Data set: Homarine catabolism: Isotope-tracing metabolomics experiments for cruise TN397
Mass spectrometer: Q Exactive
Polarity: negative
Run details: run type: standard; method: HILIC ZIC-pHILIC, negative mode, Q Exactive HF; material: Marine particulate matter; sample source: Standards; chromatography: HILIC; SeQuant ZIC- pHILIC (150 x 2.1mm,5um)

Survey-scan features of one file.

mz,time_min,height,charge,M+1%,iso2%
73.0158,0.08,6.2e6,-,-,-
94.9923,0.09,8.6e5,-,-,-
131.0355,0.09,7.7e5,-,-,-
83.0240,0.11,7.2e6,-,-,-
68.0130,0.11,5.6e6,-,-,-
109.0397,0.11,4.8e6,-,-,-
65.0133,0.11,4.2e6,-,-,-
116.9276,0.11,2.9e6,-,-,-
91.0291,0.11,2.7e6,-,-,-
122.0350,0.11,2.6e6,-,-,-
98.0237,0.11,2.5e6,-,-,-
92.0243,0.11,2.2e6,-,-,-
107.0353,0.11,2.1e6,-,-,-
86.0236,0.11,2.0e6,1,5,-
95.0240,0.11,1.9e6,-,-,-
107.0241,0.11,1.9e6,-,-,-
136.0508,0.11,1.7e6,-,-,-
82.0287,0.11,1.6e6,-,-,-
74.0236,0.11,1.5e6,-,-,-
148.0509,0.11,1.5e6,-,-,-
99.0190,0.11,1.5e6,-,-,-
111.0190,0.11,1.3e6,-,-,-
75.0076,0.11,1.3e6,-,-,-
69.0083,0.11,1.3e6,-,-,-
125.0347,0.11,1.3e6,-,-,-
96.0080,0.11,1.3e6,-,-,-
97.0397,0.11,1.1e6,-,-,-
137.0348,0.11,1.0e6,-,-,-
121.0398,0.11,1.0e6,-,-,-
112.9846,0.11,1.0e6,-,-,-
113.0347,0.11,9.3e5,-,-,-
87.0077,0.11,9.0e5,-,-,-
110.0350,0.11,8.7e5,-,-,-
72.0080,0.11,8.7e5,-,-,-
81.0447,0.11,8.6e5,-,-,-
72.9920,0.11,8.3e5,-,-,-
145.0512,0.11,8.1e5,-,-,-
124.0507,0.11,7.3e5,-,-,-
85.0032,0.11,6.7e5,-,-,-
138.0300,0.11,6.6e5,-,-,-
114.0187,0.11,6.5e5,-,-,-
101.0234,0.11,6.3e5,-,-,-
85.9985,0.11,6.3e5,-,-,-
140.0457,0.11,6.1e5,-,-,-
100.0030,0.11,5.7e5,-,-,-
94.0288,0.11,5.6e5,-,-,-
80.9641,0.14,2.6e6,-,-,-
117.0183,0.14,6.0e5,-,-,-
61.9871,0.16,2.7e7,-,-,-
135.9442,0.16,1.6e6,1,3,41
91.0291,0.33,8.6e5,-,-,-
255.2332,0.48,7.0e5,-,-,-
92.0243,0.55,7.2e5,-,-,-
82.0399,0.56,1.1e6,-,-,-
82.0399,0.82,1.0e6,-,-,-
76.9869,0.90,5.8e5,-,-,-
82.0399,0.91,1.6e6,1,5,-
116.9275,0.91,7.5e5,-,-,-
82.0399,0.99,1.2e6,-,-,-
61.0006,1.05,6.2e5,-,-,-
80.9640,1.11,1.2e6,-,-,-
120.0557,1.13,1.1e6,-,-,-
76.9869,1.13,7.3e5,-,-,-
116.9275,1.13,6.2e5,-,-,-
61.9871,1.14,5.1e6,-,-,-
105.0448,1.14,1.0e6,-,-,-
66.0086,1.22,1.9e6,-,-,-
68.0130,1.22,1.4e6,-,-,-
81.0447,1.22,1.2e6,-,-,-
121.0509,1.22,9.6e5,-,-,-
61.9871,1.25,4.9e6,-,-,-
298.9433,1.29,1.2e6,1,5,5
105.0447,1.31,9.0e5,-,-,-
133.0510,1.31,8.3e5,-,-,-
82.0399,1.32,1.5e6,-,-,-
76.9869,1.32,6.9e5,-,-,-
82.0399,1.37,1.6e6,-,-,-
94.9795,1.37,1.3e6,-,-,-
61.9871,1.42,4.6e6,-,-,-
107.0433,1.42,1.0e6,-,-,-
105.0448,1.42,7.2e5,-,-,-
116.9275,1.55,5.9e5,-,-,-
61.9871,1.57,4.8e6,-,-,-
121.0510,1.57,9.1e5,-,-,-
171.0670,1.57,6.9e5,1,13,-
107.0353,1.58,4.5e6,-,-,-
109.0397,1.58,3.4e6,1,6,-
91.0291,1.58,3.1e6,-,-,-
82.0399,1.58,2.3e6,1,4,-
133.0510,1.58,1.0e6,1,7,-
130.0401,1.58,1.0e6,-,-,-
148.0508,1.58,7.8e5,1,8,-
118.0401,1.58,7.7e5,-,-,-
90.0087,1.58,6.6e5,-,-,-
147.0668,1.58,6.4e5,-,-,-
122.0350,1.58,5.9e5,1,11,-
105.0447,1.60,1.0e6,-,-,-
76.9869,1.61,9.5e5,-,-,-
165.0402,1.63,5.9e5,-,-,-
87.0440,1.63,5.7e5,-,-,-
80.9640,1.66,9.5e5,-,-,-
135.0079,1.67,6.8e6,1,8,-
181.0501,1.67,4.9e6,1,9,-
105.0447,1.79,8.9e5,-,-,-
61.9871,1.87,4.9e6,-,-,-
61.0006,1.87,7.1e5,-,-,-
112.9845,1.89,2.2e7,1,3,-
68.9946,1.89,1.9e6,-,-,-
106.0400,1.92,2.6e7,1,5,-
61.9871,1.92,4.6e6,-,-,-
83.0240,1.92,4.3e6,-,-,-
65.0133,1.92,2.9e6,-,-,-
82.0399,1.92,2.5e6,1,5,-
92.0243,1.92,2.3e6,-,-,-
132.0558,1.92,2.3e6,-,-,-
145.0511,1.92,1.6e6,-,-,-
105.0448,1.92,1.3e6,-,-,-
81.0447,1.92,1.1e6,1,4,10
131.0354,1.92,1.1e6,-,-,-
121.0510,1.92,1.1e6,1,7,-
136.0507,1.92,1.0e6,-,-,-
82.0287,1.92,9.8e5,-,-,-
111.0554,1.92,8.3e5,-,-,-
122.0350,1.92,8.3e5,1,8,-
134.0351,1.92,8.2e5,-,-,-
159.0669,1.92,7.5e5,1,9,-
95.0240,1.92,7.2e5,-,-,-
107.0240,1.92,6.4e5,-,-,-
124.0507,1.92,6.2e5,-,-,-
97.0397,1.92,5.8e5,-,-,-
80.9641,1.96,9.9e5,-,-,-
514.2850,1.98,6.7e6,1,29,4
61.9871,2.11,4.6e6,-,-,-
110.0349,2.19,7.7e5,-,-,-
81.0447,2.20,9.8e5,1,5,-
157.0513,2.20,6.2e5,1,12,-
120.0557,2.22,1.4e6,-,-,-
91.0210,2.22,9.3e5,-,-,-
163.0618,2.22,8.0e5,1,9,-
76.9869,2.23,1.1e6,-,-,-
105.0448,2.23,1.0e6,-,-,-
82.0287,2.23,8.1e5,-,-,-
123.0554,2.23,7.8e5,-,-,-
150.0665,2.23,7.3e5,-,-,-
237.1245,2.26,6.3e5,1,14,-
87.0440,2.32,5.8e5,-,-,-
166.0537,2.35,2.2e6,-,-,-
80.9640,2.40,1.1e6,-,-,-
144.0658,2.57,3.8e6,1,7,-
66.0086,2.65,1.0e6,-,-,-
121.0510,2.65,6.8e5,-,-,-
105.0448,2.66,5.7e5,-,-,-
80.9640,2.74,1.0e6,-,-,-
107.0433,2.75,6.5e5,-,-,-
61.9871,2.81,5.1e6,-,-,-
61.0005,2.81,6.7e5,-,-,-
123.0111,2.89,1.0e7,-,-,-
65.0133,2.91,2.2e6,-,-,-
82.0287,2.92,7.1e5,-,-,-
105.0448,2.92,6.3e5,-,-,-
76.9869,2.95,9.6e5,-,-,-
80.9640,2.97,1.1e6,-,-,-
107.0357,2.98,9.3e5,-,-,-
61.9871,3.00,5.3e6,-,-,-
107.0433,3.03,1.0e6,1,5,-
61.9871,3.04,5.0e6,-,-,-
107.0353,3.04,3.3e6,-,-,-
109.0397,3.04,2.7e6,-,-,-
82.0399,3.04,1.9e6,-,-,-
120.0557,3.04,9.8e5,1,11,-
105.0448,3.04,8.6e5,-,-,-
122.0350,3.04,5.6e5,-,-,-
125.0347,3.15,3.2e6,1,7,-
61.9871,3.16,5.4e6,-,-,-
80.9641,3.19,1.0e6,-,-,-
82.0287,3.24,6.5e5,-,-,-
110.0349,3.36,5.9e5,-,-,-
81.0447,3.38,1.2e6,-,-,-
66.0085,3.38,7.6e5,-,-,-
111.0554,3.38,7.0e5,-,-,-
65.0133,3.41,2.1e6,-,-,-
132.0558,3.42,1.7e6,-,-,-
123.0554,3.42,7.2e5,1,9,-
248.9734,3.47,2.8e7,1,2,-
61.9871,3.47,5.6e6,-,-,-
65.0133,3.47,2.1e6,-,-,-
82.0399,3.47,1.9e6,1,3,-
107.0434,3.47,9.6e5,-,-,-
122.0350,3.47,6.2e5,-,-,-
140.9677,3.50,7.8e6,1,3,9
80.9640,3.50,1.7e6,-,-,-
148.0621,3.60,6.8e6,1,7,-
122.0350,3.63,5.8e5,-,-,-
61.9871,3.66,4.9e6,-,-,-
80.9640,3.77,9.8e5,-,-,-
132.0558,3.83,1.6e6,-,-,-
105.0448,3.83,9.4e5,-,-,-
131.0354,3.83,8.5e5,-,-,-
130.0401,3.83,8.1e5,-,-,-
122.0350,3.83,5.9e5,-,-,-
